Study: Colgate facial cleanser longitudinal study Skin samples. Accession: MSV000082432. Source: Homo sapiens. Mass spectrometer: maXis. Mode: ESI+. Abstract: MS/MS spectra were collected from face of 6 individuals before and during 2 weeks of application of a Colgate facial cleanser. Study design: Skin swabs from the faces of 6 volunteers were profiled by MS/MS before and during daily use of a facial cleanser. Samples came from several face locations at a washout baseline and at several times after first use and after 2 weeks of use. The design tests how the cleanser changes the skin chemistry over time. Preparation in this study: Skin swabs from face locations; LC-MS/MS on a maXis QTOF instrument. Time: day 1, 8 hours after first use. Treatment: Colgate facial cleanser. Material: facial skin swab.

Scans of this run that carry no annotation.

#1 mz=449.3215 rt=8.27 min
- 449.3271 / 100
- 447.3359 / 23
- 243.2267 / 16
- 157.0993 / 11
- 209.1517 / 11
- 433.3961 / 10
- 197.1497 / 10
- 413.3644 / 9
- 289.1400 / 9
- 433.3071 / 9
- 209.0746 / 8
- 390.1483 / 8
- 431.3940 / 8
- 447.2776 / 8
- 179.0633 / 8
- 226.1180 / 8
- 159.1078 / 7
- 391.2648 / 7
- 446.0736 / 6
- 193.1210 / 6
- 359.1843 / 6
- 447.8145 / 6

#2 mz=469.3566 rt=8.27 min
- 409.3398 / 100
- 189.1530 / 76
- 451.3632 / 70
- 351.3022 / 67
- 439.3549 / 66
- 449.3705 / 65
- 255.0832 / 62
- 198.1181 / 61
- 111.0855 / 59
- 255.0590 / 58
- 455.3724 / 55
- 192.1781 / 54
- 466.8358 / 54
- 336.1949 / 53
- 195.0998 / 50
- 99.0428 / 47
- 453.3823 / 43
- 283.2535 / 42
- 231.1775 / 39
- 247.2108 / 38
- 248.9907 / 38
- 467.4010 / 38

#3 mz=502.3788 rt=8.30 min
- 175.1316 / 100
- 117.0906 / 96
- 173.1508 / 59
- 115.1099 / 57
- 233.1708 / 49
- 291.2092 / 28
- 115.0742 / 25
- 479.3474 / 20
- 500.3865 / 14
- 118.0929 / 13
- 483.3937 / 12
- 292.2161 / 11
- 290.1933 / 10
- 229.1565 / 9
- 174.1549 / 9
- 153.0977 / 9
- 350.2700 / 9
- 173.1191 / 8
- 213.1688 / 8
- 251.1765 / 8
- 133.1037 / 8
- 136.1037 / 7

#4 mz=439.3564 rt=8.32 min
- 439.3594 / 100
- 137.1265 / 9
- 301.2139 / 8
- 261.2266 / 7
- 251.1670 / 7
- 281.1400 / 7
- 302.2425 / 7
- 255.2295 / 7
- 231.2050 / 6
- 149.0637 / 6
- 199.1015 / 5
- 120.0693 / 5
- 239.2371 / 5
- 199.1676 / 5
- 233.1869 / 5
- 381.2198 / 5
- 404.3311 / 5
- 423.3696 / 4
- 437.3147 / 4
- 217.1358 / 4
- 163.0710 / 4
- 163.1110 / 4

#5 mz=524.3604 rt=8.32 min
- 109.1007 / 100
- 273.1629 / 90
- 173.1533 / 82
- 115.1092 / 76
- 522.4410 / 65
- 465.3607 / 59
- 521.3430 / 59
- 230.1112 / 58
- 123.0492 / 56
- 334.2768 / 50
- 97.0998 / 48
- 189.1576 / 47
- 377.2197 / 47
- 429.2866 / 45
- 108.0910 / 45
- 479.2871 / 45
- 522.3954 / 44
- 219.1376 / 43
- 353.1857 / 43
- 360.2268 / 42
- 506.4685 / 40
- 312.2177 / 40

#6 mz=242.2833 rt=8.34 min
- 242.2858 / 100
- 97.0982 / 11
- 226.1832 / 10

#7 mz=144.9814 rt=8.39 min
- 121.9684 / 100
- 144.9806 / 56
- 98.0615 / 14
- 131.9700 / 5

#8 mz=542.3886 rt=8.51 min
- 173.1525 / 100
- 115.1113 / 73
- 117.0902 / 50
- 231.1967 / 42
- 175.1329 / 33
- 233.1739 / 28
- 174.1556 / 24
- 185.1335 / 14
- 101.0949 / 13
- 214.1539 / 12
- 289.2327 / 11
- 81.0322 / 10
- 115.0770 / 9
- 176.1355 / 9
- 251.1803 / 8
- 291.2116 / 8
- 118.0930 / 7
- 429.2807 / 7
- 116.1139 / 7
- 243.1773 / 7
- 407.2941 / 6
- 273.2699 / 6

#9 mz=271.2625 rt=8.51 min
- 271.2655 / 100
- 243.2255 / 71
- 261.2401 / 37
- 125.0943 / 29
- 243.2531 / 28
- 107.0822 / 22
- 163.0894 / 21
- 254.2152 / 21
- 244.2290 / 20
- 217.1561 / 14
- 123.1160 / 14
- 252.2418 / 13
- 254.1324 / 10
- 251.1972 / 5

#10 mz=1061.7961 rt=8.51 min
- 173.1521 / 100
- 231.1941 / 80
- 115.1109 / 39
- 289.2339 / 21
- 1061.7964 / 21
- 347.2800 / 20
- 174.1564 / 16
- 231.1591 / 15
- 249.2059 / 15
- 116.1141 / 14
- 117.0938 / 12
- 307.2486 / 12
- 365.2871 / 11
- 233.1770 / 9
- 407.2923 / 8
- 423.3371 / 8
- 159.1338 / 8
- 348.2704 / 8
- 175.1338 / 7
- 308.2578 / 7
- 305.2295 / 7
- 165.1336 / 6

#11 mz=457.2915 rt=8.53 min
- 457.2946 / 100
- 153.0868 / 9
- 440.3861 / 7
- 237.1077 / 6
- 231.2152 / 6
- 331.1703 / 6
- 223.1647 / 5
- 246.2043 / 4
- 455.1885 / 4
- 238.2286 / 4
- 140.1147 / 4
- 200.2016 / 4
- 217.1958 / 4
- 180.1118 / 3
- 212.1719 / 3
- 302.1124 / 3
- 213.1635 / 3
- 455.3392 / 3
- 317.1411 / 3
- 109.0588 / 2

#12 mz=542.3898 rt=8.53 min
- 173.1560 / 100
- 115.1110 / 52
- 175.1337 / 25
- 117.0906 / 23
- 231.1973 / 19
- 81.0295 / 15
- 174.1558 / 14
- 255.1622 / 13
- 243.2388 / 12
- 249.2063 / 11
- 282.2750 / 11
- 540.5416 / 10
- 233.1735 / 9
- 347.2744 / 9
- 371.2449 / 8
- 289.1967 / 8
- 289.2465 / 8
- 259.1560 / 8
- 487.3307 / 7
- 521.4976 / 7
- 273.1846 / 7
- 255.1114 / 7

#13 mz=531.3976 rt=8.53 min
- 173.1513 / 100
- 233.1718 / 93
- 117.0923 / 89
- 115.1113 / 53
- 529.4205 / 28
- 529.3950 / 28
- 175.1286 / 27
- 234.1769 / 23
- 291.2127 / 20
- 303.1603 / 19
- 105.0026 / 18
- 149.0891 / 18
- 233.1161 / 17
- 323.1694 / 17
- 319.2455 / 16
- 349.2499 / 16
- 95.0477 / 15
- 294.1339 / 15
- 439.3843 / 14
- 109.1012 / 14
- 169.0887 / 14
- 264.2467 / 13

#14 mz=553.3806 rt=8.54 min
- 553.3800 / 100
- 550.6268 / 67
- 551.3905 / 44
- 535.4628 / 37
- 551.5504 / 35
- 295.1905 / 35
- 224.2032 / 29
- 283.1769 / 28
- 237.1440 / 27
- 174.1260 / 23
- 173.1575 / 23
- 551.4528 / 23
- 287.1706 / 22
- 551.4944 / 22
- 433.3381 / 22
- 551.2394 / 22
- 117.0899 / 21
- 203.1251 / 21
- 176.1392 / 21
- 281.1371 / 21
- 106.0704 / 20
- 550.4061 / 20

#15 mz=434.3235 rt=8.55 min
- 98.9847 / 100
- 434.3183 / 36
- 267.1800 / 20
- 432.3522 / 19
- 180.1399 / 17
- 97.0972 / 15
- 165.1610 / 15
- 315.1991 / 15
- 113.0617 / 14
- 228.1761 / 13
- 273.2541 / 12
- 116.9888 / 12
- 187.1098 / 12
- 289.2645 / 12
- 346.2401 / 11
- 123.0808 / 11
- 175.1454 / 11
- 255.1576 / 11
- 432.3966 / 11
- 182.9926 / 10
- 418.1405 / 10
- 215.9880 / 10

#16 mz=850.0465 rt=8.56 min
- 808.0042 / 100
- 850.0471 / 32
- 675.9782 / 21
- 847.5629 / 20
- 809.0072 / 11
- 297.1329 / 9
- 150.0578 / 8
- 321.9297 / 7
- 563.9872 / 7
- 222.1127 / 7
- 234.1586 / 7
- 319.9236 / 7
- 621.4364 / 7
- 211.9511 / 7
- 810.0273 / 7
- 661.4181 / 6
- 149.0999 / 6
- 657.4433 / 6
- 831.5772 / 6
- 228.9116 / 6
- 714.4359 / 6
- 299.9308 / 6

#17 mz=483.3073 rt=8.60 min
- 483.3080 / 100
- 87.0443 / 7
- 123.1184 / 6
- 125.0596 / 6
- 481.2302 / 6
- 128.0816 / 6
- 481.3088 / 5
- 137.0553 / 5
- 124.1207 / 5
- 135.1203 / 5
- 203.1745 / 5
- 81.0709 / 5
- 127.0705 / 5
- 440.3784 / 4
- 480.3903 / 4
- 196.0989 / 4
- 95.0835 / 4
- 465.4039 / 4
- 481.2801 / 4
- 265.2163 / 4
- 204.1288 / 4
- 463.3174 / 4

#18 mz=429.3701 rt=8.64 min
- 429.3741 / 100
- 427.3025 / 14
- 411.3724 / 11
- 174.1023 / 10
- 411.2266 / 10
- 215.1481 / 8
- 98.1019 / 8
- 269.2269 / 8
- 177.1648 / 8
- 201.1254 / 7
- 387.0463 / 7
- 159.1196 / 7
- 344.2341 / 6
- 227.1792 / 6
- 393.3509 / 6
- 97.0973 / 6
- 392.4306 / 6
- 427.1879 / 6
- 353.3250 / 6
- 411.2700 / 6
- 427.3483 / 6
- 327.1851 / 6

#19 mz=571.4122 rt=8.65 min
- 173.1531 / 100
- 115.1110 / 61
- 117.0909 / 54
- 231.1936 / 39
- 175.1321 / 32
- 233.1743 / 20
- 214.1549 / 14
- 81.0308 / 13
- 291.2160 / 11
- 174.1544 / 10
- 243.1767 / 9
- 429.2802 / 8
- 487.3285 / 8
- 185.1357 / 7
- 371.2338 / 6
- 445.3130 / 6
- 272.1951 / 5
- 232.1960 / 5
- 255.1573 / 5
- 311.2205 / 5
- 369.2592 / 5
- 101.0970 / 5

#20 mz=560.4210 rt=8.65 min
- 117.0907 / 100
- 175.1324 / 63
- 173.1543 / 61
- 115.1115 / 36
- 233.1741 / 30
- 291.2198 / 14
- 231.1929 / 7
- 234.1791 / 7
- 349.2616 / 6
- 174.1562 / 6
- 115.0756 / 6
- 407.2964 / 4
- 118.0941 / 4
- 159.1384 / 4
- 465.3442 / 4
- 101.0943 / 4
- 309.2274 / 4
- 176.1386 / 4
- 523.3798 / 3
- 350.2657 / 3
- 173.1179 / 3
- 97.0554 / 2

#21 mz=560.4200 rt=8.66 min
- 117.0900 / 100
- 175.1319 / 97
- 173.1527 / 80
- 115.1107 / 79
- 233.1750 / 63
- 291.2162 / 22
- 115.0741 / 21
- 231.1957 / 16
- 101.0955 / 13
- 174.1565 / 12
- 349.2589 / 11
- 118.0924 / 10
- 116.1148 / 9
- 234.1803 / 8
- 176.1345 / 7
- 99.0784 / 7
- 159.1378 / 5
- 177.1377 / 4
- 407.3023 / 4
- 309.2245 / 4
- 292.2144 / 4
- 231.1613 / 4

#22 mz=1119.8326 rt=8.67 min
- 173.1523 / 100
- 231.1928 / 41
- 115.1100 / 33
- 289.2360 / 21
- 249.2043 / 16
- 1119.8409 / 11
- 365.2926 / 10
- 347.2770 / 9
- 117.0909 / 9
- 174.1543 / 9
- 307.2505 / 8
- 233.1753 / 7
- 349.2614 / 7
- 191.1647 / 6
- 250.2074 / 6
- 539.4186 / 6
- 159.1354 / 5
- 175.1325 / 5
- 232.1934 / 5
- 521.3984 / 5
- 291.2081 / 5
- 290.2391 / 4

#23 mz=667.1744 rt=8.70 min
- 355.0714 / 100
- 359.0263 / 97
- 665.5442 / 82
- 429.0935 / 75
- 175.1324 / 52
- 430.0937 / 46
- 225.0438 / 45
- 339.3313 / 43
- 299.0659 / 41
- 285.0168 / 37
- 117.0897 / 36
- 418.9899 / 31
- 431.0797 / 30
- 360.0289 / 30
- 361.0282 / 25
- 342.9939 / 23
- 277.1784 / 22
- 237.1126 / 21
- 495.2845 / 21
- 334.2496 / 20
- 241.0896 / 20
- 387.3063 / 20

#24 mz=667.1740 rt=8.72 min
- 233.1699 / 100
- 665.5360 / 79
- 429.0941 / 72
- 117.0893 / 61
- 157.1264 / 51
- 175.1251 / 41
- 115.0780 / 34
- 83.0878 / 33
- 166.0802 / 33
- 203.1392 / 31
- 440.2022 / 31
- 301.2797 / 29
- 101.0929 / 28
- 291.2189 / 28
- 353.2744 / 28
- 96.0541 / 27
- 239.1555 / 27
- 259.1859 / 27
- 371.2601 / 27
- 255.2256 / 27
- 205.0991 / 26
- 231.1604 / 26

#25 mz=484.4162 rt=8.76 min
- 484.4206 / 100
- 124.0886 / 37
- 467.3983 / 33
- 177.1750 / 32
- 101.0578 / 31
- 341.2076 / 31
- 219.2089 / 31
- 482.2648 / 30
- 123.0767 / 29
- 259.1429 / 26
- 251.2574 / 25
- 109.0982 / 24
- 299.2603 / 24
- 307.1967 / 24
- 464.3149 / 24
- 145.0917 / 23
- 341.3124 / 23
- 424.3652 / 23
- 189.0602 / 22
- 277.2369 / 22
- 113.0578 / 21
- 241.2050 / 21

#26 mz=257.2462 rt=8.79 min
- 257.2486 / 100
- 121.0959 / 18
- 135.1159 / 12
- 227.1205 / 10
- 113.0549 / 9
- 174.1579 / 9
- 229.2232 / 9
- 193.1140 / 9

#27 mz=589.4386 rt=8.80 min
- 117.0904 / 100
- 173.1531 / 68
- 175.1317 / 62
- 115.1111 / 61
- 233.1743 / 43
- 291.2171 / 18
- 231.1960 / 13
- 118.0929 / 11
- 115.0738 / 9
- 174.1552 / 9
- 234.1785 / 8
- 349.2559 / 7
- 99.0781 / 5
- 407.2962 / 5
- 116.1140 / 5
- 292.2154 / 5
- 465.3369 / 4
- 176.1358 / 4
- 231.1581 / 3
- 243.1582 / 3
- 251.1836 / 3
- 101.0964 / 3

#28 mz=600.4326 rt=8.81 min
- 173.1534 / 100
- 115.1111 / 71
- 117.0905 / 46
- 175.1322 / 42
- 233.1756 / 36
- 231.1949 / 23
- 214.1551 / 16
- 291.2155 / 15
- 81.0295 / 14
- 101.0950 / 9
- 234.1775 / 9
- 272.1951 / 9
- 289.2362 / 8
- 174.1572 / 7
- 116.1149 / 7
- 185.1352 / 7
- 176.1362 / 6
- 243.1767 / 6
- 430.2868 / 5
- 232.1933 / 5
- 115.0749 / 5
- 371.2413 / 5

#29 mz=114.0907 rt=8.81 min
- 114.0911 / 100
- 97.0630 / 20

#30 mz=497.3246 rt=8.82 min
- 497.3171 / 100
- 98.9833 / 26
- 221.1600 / 18
- 124.0836 / 12
- 435.3581 / 12
- 240.2276 / 11
- 207.2157 / 10
- 263.1566 / 9
- 169.0493 / 9
- 296.1963 / 9
- 137.1000 / 9
- 157.0945 / 8
- 183.1307 / 8
- 191.1826 / 8
- 161.0828 / 8
- 225.1881 / 8
- 169.1244 / 7
- 326.9643 / 7
- 438.3332 / 7
- 207.1504 / 7
- 217.2032 / 7
- 494.5559 / 7

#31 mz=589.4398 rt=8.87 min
- 117.0909 / 100
- 175.1324 / 88
- 173.1535 / 85
- 115.1114 / 72
- 233.1736 / 57
- 291.2156 / 18
- 349.2580 / 13
- 174.1566 / 12
- 231.1939 / 11
- 118.0949 / 10
- 115.0751 / 9
- 101.0959 / 8
- 116.1138 / 6
- 407.2989 / 6
- 176.1366 / 5
- 234.1821 / 5
- 292.2208 / 5
- 465.3430 / 5
- 159.1345 / 5
- 99.0806 / 4
- 466.3443 / 3
- 350.2608 / 3

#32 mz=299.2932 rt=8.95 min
- 299.2889 / 100
- 271.2592 / 42
- 289.2703 / 18
- 129.0938 / 18
- 117.0905 / 16
- 239.1925 / 16
- 211.2090 / 15
- 297.1633 / 14
- 171.1390 / 13
- 291.2921 / 13
- 159.1205 / 13
- 193.1326 / 12
- 257.2474 / 12
- 169.0728 / 11
- 263.2384 / 11
- 196.1266 / 10
- 283.1475 / 10
- 289.2200 / 10
- 264.1277 / 9
- 269.2542 / 9
- 273.2607 / 9
- 185.1474 / 8

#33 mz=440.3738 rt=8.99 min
- 156.1024 / 100
- 340.3193 / 69
- 212.1629 / 37
- 341.3249 / 17
- 440.3732 / 9
- 213.1665 / 6
- 130.1241 / 5
- 128.0695 / 5
- 231.1754 / 5
- 112.1104 / 4
- 157.1013 / 4
- 342.3228 / 4
- 107.0865 / 3
- 230.1762 / 3
- 113.0963 / 3
- 148.0847 / 3
- 174.1075 / 3
- 269.2239 / 2
- 137.0967 / 2
- 127.0702 / 2
- 155.0974 / 2
- 425.3644 / 2

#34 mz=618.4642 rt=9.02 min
- 117.0904 / 100
- 173.1525 / 97
- 175.1319 / 78
- 115.1115 / 77
- 233.1747 / 52
- 291.2158 / 25
- 231.1952 / 16
- 174.1566 / 11
- 101.0952 / 11
- 349.2546 / 11
- 115.0745 / 10
- 176.1358 / 10
- 234.1777 / 6
- 118.0946 / 6
- 116.1153 / 5
- 159.1367 / 5
- 407.3032 / 5
- 292.2189 / 4
- 173.1168 / 4
- 350.2624 / 3
- 99.0805 / 3
- 523.3834 / 3

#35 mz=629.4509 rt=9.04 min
- 173.1526 / 100
- 115.1106 / 61
- 117.0903 / 50
- 175.1317 / 33
- 233.1732 / 31
- 231.1937 / 30
- 214.1539 / 23
- 243.1766 / 19
- 291.2150 / 12
- 272.1971 / 11
- 174.1549 / 10
- 349.2565 / 10
- 185.1342 / 8
- 116.1137 / 8
- 289.2353 / 7
- 81.0309 / 7
- 429.2823 / 7
- 101.0951 / 7
- 176.1362 / 6
- 234.1777 / 5
- 115.0744 / 5
- 407.2967 / 5

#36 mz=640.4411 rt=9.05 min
- 640.4417 / 100
- 173.1528 / 37
- 233.1733 / 15
- 231.1939 / 14
- 307.2574 / 11
- 115.1094 / 11
- 389.3423 / 10
- 199.1723 / 9
- 310.2791 / 9
- 638.5129 / 9
- 174.1558 / 9
- 309.2699 / 8
- 101.0557 / 8
- 185.1023 / 7
- 185.1344 / 7
- 619.4312 / 7
- 121.1028 / 7
- 205.1183 / 7
- 101.0958 / 7
- 272.1780 / 7
- 439.3727 / 6
- 252.2396 / 6

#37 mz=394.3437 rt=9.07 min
- 394.3468 / 100
- 234.1395 / 26
- 357.2339 / 25
- 235.1338 / 24
- 324.2629 / 24
- 125.1281 / 23
- 331.3392 / 21
- 127.0775 / 19
- 325.0422 / 19
- 313.2906 / 19
- 253.0046 / 17
- 323.2595 / 17
- 321.1309 / 15
- 179.1819 / 15
- 334.3155 / 15
- 327.3083 / 14
- 375.2458 / 14
- 279.3044 / 13
- 219.2052 / 10
- 377.3428 / 9
- 125.0587 / 6
- 145.0958 / 6

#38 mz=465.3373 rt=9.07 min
- 156.1030 / 100
- 366.3353 / 33
- 213.1675 / 17
- 212.1676 / 16
- 128.0730 / 13
- 304.2768 / 10
- 114.0846 / 8
- 95.0875 / 8
- 243.2296 / 7
- 117.0858 / 7
- 112.1173 / 7
- 244.2238 / 7
- 187.0969 / 7
- 113.1349 / 7
- 142.1616 / 7
- 124.0939 / 6
- 157.0996 / 6
- 208.1274 / 6
- 279.1261 / 6
- 367.3468 / 6
- 207.0291 / 6
- 266.2414 / 5

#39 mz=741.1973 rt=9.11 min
- 299.0593 / 100
- 503.1035 / 50
- 504.1056 / 32
- 359.0262 / 32
- 429.0844 / 30
- 300.0591 / 27
- 239.0936 / 26
- 430.0866 / 19
- 415.0315 / 18
- 344.9758 / 16
- 281.0490 / 15
- 301.0593 / 14
- 355.0731 / 12
- 283.0262 / 10
- 360.0245 / 9
- 326.9661 / 9
- 505.1104 / 9
- 431.0854 / 8
- 225.0383 / 8
- 167.0540 / 8
- 117.0905 / 7
- 266.9966 / 7

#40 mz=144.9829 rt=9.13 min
- 121.9660 / 100
- 100.0797 / 25
- 131.9554 / 12
- 123.9649 / 9

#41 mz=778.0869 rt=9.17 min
- 693.9911 / 100
- 778.0888 / 42
- 736.0322 / 24
- 271.1975 / 16
- 409.9512 / 15
- 295.2536 / 15
- 269.2559 / 14
- 226.1988 / 14
- 775.6317 / 14
- 431.0863 / 14
- 465.3638 / 14
- 181.0836 / 13
- 199.1697 / 13
- 209.1121 / 13
- 541.9749 / 13
- 292.3029 / 13
- 389.9579 / 13
- 149.1245 / 12
- 231.1526 / 12
- 295.9341 / 12
- 299.9218 / 12
- 175.1285 / 12

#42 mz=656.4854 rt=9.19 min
- 173.1533 / 100
- 115.1119 / 60
- 117.0908 / 50
- 175.1329 / 50
- 233.1751 / 36
- 231.1942 / 30
- 291.2166 / 13
- 243.1769 / 11
- 349.2581 / 10
- 101.0961 / 9
- 214.1548 / 8
- 81.0299 / 8
- 174.1554 / 7
- 115.0764 / 7
- 407.2939 / 7
- 116.1146 / 6
- 347.2796 / 6
- 185.1338 / 5
- 289.2344 / 5
- 118.0966 / 4
- 234.1819 / 4
- 292.2192 / 4

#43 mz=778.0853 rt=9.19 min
- 693.9929 / 100
- 778.0846 / 45
- 317.9406 / 22
- 264.2615 / 21
- 283.2597 / 18
- 663.4521 / 17
- 317.2405 / 16
- 737.0525 / 16
- 289.2015 / 16
- 225.9295 / 16
- 736.0263 / 15
- 271.1796 / 14
- 497.2632 / 13
- 295.2596 / 12
- 481.3311 / 12
- 355.0851 / 12
- 135.0861 / 11
- 427.3354 / 11
- 249.1614 / 11
- 349.2653 / 11
- 664.4485 / 11
- 522.5293 / 11

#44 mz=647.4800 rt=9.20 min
- 173.1526 / 100
- 117.0905 / 96
- 175.1319 / 77
- 115.1115 / 75
- 233.1741 / 56
- 291.2155 / 30
- 349.2573 / 14
- 115.0747 / 14
- 231.1946 / 14
- 174.1562 / 11
- 101.0958 / 10
- 407.2970 / 9
- 176.1338 / 8
- 159.1364 / 7
- 99.0799 / 7
- 234.1769 / 7
- 465.3377 / 7
- 116.1141 / 6
- 289.2382 / 4
- 118.0936 / 4
- 292.2224 / 4
- 157.1232 / 4

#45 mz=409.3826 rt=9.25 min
- 409.3844 / 100
- 137.1340 / 62
- 191.1818 / 52
- 163.1463 / 45
- 109.0976 / 39
- 217.1916 / 32
- 175.1488 / 29
- 161.1297 / 26
- 299.2677 / 24
- 99.0499 / 23
- 231.2031 / 22
- 177.1660 / 16
- 325.2911 / 16
- 105.0730 / 16
- 207.0955 / 16
- 95.0843 / 16
- 363.3684 / 16
- 81.0707 / 15
- 107.0828 / 14
- 178.1594 / 14
- 218.1918 / 14
- 83.0833 / 14

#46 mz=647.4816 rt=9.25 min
- 173.1525 / 100
- 175.1320 / 97
- 117.0898 / 96
- 115.1106 / 80
- 233.1739 / 63
- 291.2158 / 24
- 231.1957 / 16
- 115.0735 / 15
- 174.1560 / 11
- 176.1373 / 10
- 349.2590 / 9
- 234.1756 / 9
- 101.0947 / 8
- 407.3026 / 8
- 116.1155 / 6
- 118.0951 / 6
- 159.1377 / 6
- 465.3431 / 5
- 99.0797 / 4
- 231.1593 / 4
- 425.3135 / 4
- 232.1923 / 4

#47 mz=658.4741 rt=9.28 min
- 173.1529 / 100
- 115.1115 / 67
- 175.1324 / 40
- 117.0906 / 40
- 233.1747 / 27
- 231.1946 / 21
- 291.2194 / 16
- 174.1577 / 11
- 101.0975 / 11
- 243.1783 / 11
- 214.1544 / 8
- 349.2589 / 6
- 115.0742 / 6
- 185.1336 / 5
- 289.2336 / 5
- 249.2078 / 5
- 295.2605 / 4
- 191.1631 / 4
- 193.1401 / 4
- 347.2821 / 4
- 251.1870 / 4
- 407.3000 / 4

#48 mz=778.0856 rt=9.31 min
- 693.9936 / 100
- 778.0833 / 42
- 663.4429 / 36
- 227.1968 / 22
- 496.2655 / 20
- 551.3314 / 20
- 231.1947 / 19
- 117.0918 / 18
- 608.3899 / 18
- 265.0098 / 18
- 317.9294 / 17
- 439.2113 / 17
- 776.5375 / 17
- 161.1019 / 17
- 255.2327 / 16
- 387.3147 / 16
- 259.1452 / 15
- 297.2570 / 15
- 283.2472 / 15
- 225.9271 / 14
- 332.2705 / 14
- 591.5443 / 13

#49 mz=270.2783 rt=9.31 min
- 173.1414 / 100
- 99.0819 / 85
- 153.1287 / 76
- 151.1203 / 74
- 83.0464 / 73
- 208.1368 / 73
- 115.0749 / 71
- 125.0549 / 69
- 211.1309 / 69
- 225.2142 / 66
- 185.0912 / 62
- 153.0923 / 59
- 215.1647 / 56
- 254.1738 / 51
- 93.0707 / 50
- 212.1941 / 49
- 191.1399 / 48
- 233.1478 / 40
- 193.1621 / 22

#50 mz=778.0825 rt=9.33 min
- 693.9861 / 100
- 694.9993 / 31
- 736.0494 / 30
- 429.9525 / 26
- 561.9798 / 16
- 255.2276 / 15
- 175.1338 / 13
- 225.9253 / 13
- 118.0894 / 12
- 664.4343 / 11
- 115.0659 / 11
- 145.0900 / 10
- 173.1186 / 10
- 319.2087 / 10
- 356.3676 / 10
- 227.2017 / 10
- 541.9779 / 10
- 203.1273 / 10
- 263.1884 / 10
- 382.2923 / 9
- 496.2570 / 9
- 177.1127 / 9

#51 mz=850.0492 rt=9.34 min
- 807.9988 / 100
- 850.0448 / 40
- 808.9997 / 20
- 175.1303 / 20
- 117.0909 / 18
- 291.2144 / 9
- 231.1978 / 8
- 233.1730 / 7
- 675.9789 / 6
- 349.2566 / 6
- 465.3423 / 5
- 248.9177 / 5
- 203.1271 / 5
- 319.9341 / 5
- 173.1518 / 4
- 810.0042 / 4
- 176.1329 / 4
- 655.9883 / 4
- 407.2977 / 4
- 115.0749 / 4
- 563.9711 / 4
- 252.1877 / 3

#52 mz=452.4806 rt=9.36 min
- 452.4860 / 100
- 176.1401 / 17
- 124.0870 / 14
- 135.1216 / 13
- 315.1630 / 12
- 204.1467 / 11
- 253.1045 / 11
- 433.4591 / 11
- 423.3380 / 10
- 255.2279 / 9
- 394.3398 / 9
- 431.3641 / 8
- 419.2735 / 8
- 115.0767 / 7
- 225.0434 / 6
- 261.9931 / 6
- 407.9752 / 6
- 377.3567 / 6
- 393.2974 / 4
- 235.1293 / 3

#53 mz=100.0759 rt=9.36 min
- 100.0762 / 100
- 99.0530 / 26
- 100.1087 / 22

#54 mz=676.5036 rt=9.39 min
- 173.1528 / 100
- 115.1108 / 83
- 175.1316 / 81
- 117.0901 / 74
- 233.1735 / 52
- 231.1934 / 21
- 291.2143 / 18
- 349.2562 / 16
- 174.1553 / 12
- 115.0748 / 12
- 101.0951 / 11
- 407.3018 / 10
- 118.0929 / 9
- 465.3392 / 7
- 234.1752 / 7
- 176.1360 / 6
- 292.2220 / 5
- 116.1147 / 5
- 159.1379 / 5
- 232.1973 / 5
- 523.3847 / 4
- 581.4217 / 4

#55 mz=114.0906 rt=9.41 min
- 114.0903 / 100
- 113.0687 / 34

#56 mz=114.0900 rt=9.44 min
- 114.0906 / 100
- 113.0610 / 19
- 114.0535 / 11
- 114.0252 / 5

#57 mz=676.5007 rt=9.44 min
- 173.1517 / 100
- 117.0900 / 80
- 175.1311 / 52
- 115.1103 / 49
- 233.1719 / 48
- 291.2121 / 28
- 231.1928 / 20
- 115.0745 / 12
- 174.1533 / 9
- 101.0964 / 9
- 407.2990 / 8
- 176.1347 / 8
- 349.2499 / 7
- 234.1743 / 6
- 292.2169 / 6
- 99.0793 / 5
- 408.3022 / 5
- 135.1010 / 4
- 116.1133 / 4
- 350.2580 / 4
- 465.3368 / 4
- 159.1366 / 4

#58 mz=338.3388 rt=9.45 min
- 125.0487 / 100
- 321.3091 / 98
- 121.1003 / 93
- 109.1001 / 92
- 220.1423 / 88
- 111.0761 / 84
- 125.1311 / 76
- 251.2414 / 73
- 283.2494 / 61
- 251.1576 / 55
- 255.2675 / 55
- 219.2131 / 54
- 303.3038 / 47
- 91.0511 / 46
- 278.1635 / 46
- 291.1817 / 46
- 237.2154 / 45
- 233.2270 / 44
- 319.0690 / 42
- 183.1012 / 41
- 319.2274 / 41
- 282.1398 / 40

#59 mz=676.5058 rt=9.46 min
- 173.1503 / 100
- 175.1303 / 75
- 117.0886 / 66
- 233.1719 / 53
- 115.1096 / 52
- 291.2158 / 26
- 174.1567 / 18
- 231.1920 / 16
- 115.0730 / 15
- 349.2516 / 12
- 465.3441 / 11
- 176.1328 / 10
- 407.3059 / 9
- 231.1668 / 8
- 116.1121 / 8
- 101.0930 / 8
- 234.1706 / 7
- 292.2182 / 6
- 173.1182 / 6
- 159.1371 / 6
- 118.0932 / 5
- 264.2711 / 5

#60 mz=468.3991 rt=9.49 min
- 156.0988 / 100
- 368.3538 / 81
- 212.1586 / 38
- 468.3947 / 21
- 369.3617 / 10
- 157.1016 / 9
- 226.2136 / 8
- 387.9506 / 8
- 128.0674 / 8
- 112.1081 / 8
- 205.1295 / 8
- 239.1534 / 8
- 223.1997 / 7
- 277.2153 / 7
- 293.2009 / 7
- 328.0454 / 6
- 156.0736 / 6
- 393.1460 / 6
- 466.2725 / 6
- 237.2129 / 6
- 307.2964 / 6
- 466.4958 / 6

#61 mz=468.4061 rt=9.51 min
- 156.1005 / 100
- 212.1652 / 43
- 368.3579 / 43
- 157.1027 / 12
- 369.3525 / 10
- 128.0696 / 7
- 268.1496 / 5
- 130.1254 / 5
- 95.0831 / 4
- 112.1114 / 4
- 221.1412 / 4
- 96.0875 / 4
- 213.1680 / 4
- 165.1612 / 4
- 272.2653 / 4
- 99.0781 / 3
- 217.1107 / 3
- 240.2404 / 3
- 177.1130 / 3
- 230.1701 / 3
- 466.5281 / 3
- 199.1674 / 3

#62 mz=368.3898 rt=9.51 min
- 368.3900 / 100
- 287.2650 / 14
- 351.2446 / 14
- 199.0577 / 14
- 175.1379 / 13
- 241.2024 / 11
- 291.2393 / 11
- 295.1532 / 10
- 163.1497 / 10
- 366.1240 / 9
- 111.0774 / 9
- 228.1398 / 9
- 177.0788 / 8
- 175.1588 / 7
- 351.1119 / 7
- 183.0579 / 6
- 311.1716 / 6
- 352.3120 / 6
- 288.2873 / 5
- 291.1943 / 5
- 179.1044 / 4
- 366.1574 / 4

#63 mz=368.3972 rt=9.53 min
- 161.1366 / 100
- 123.1196 / 85
- 355.0668 / 76
- 351.2616 / 73
- 194.0528 / 71
- 225.1332 / 68
- 165.0857 / 59
- 213.0238 / 49
- 259.2378 / 49
- 352.1981 / 47
- 315.2220 / 35
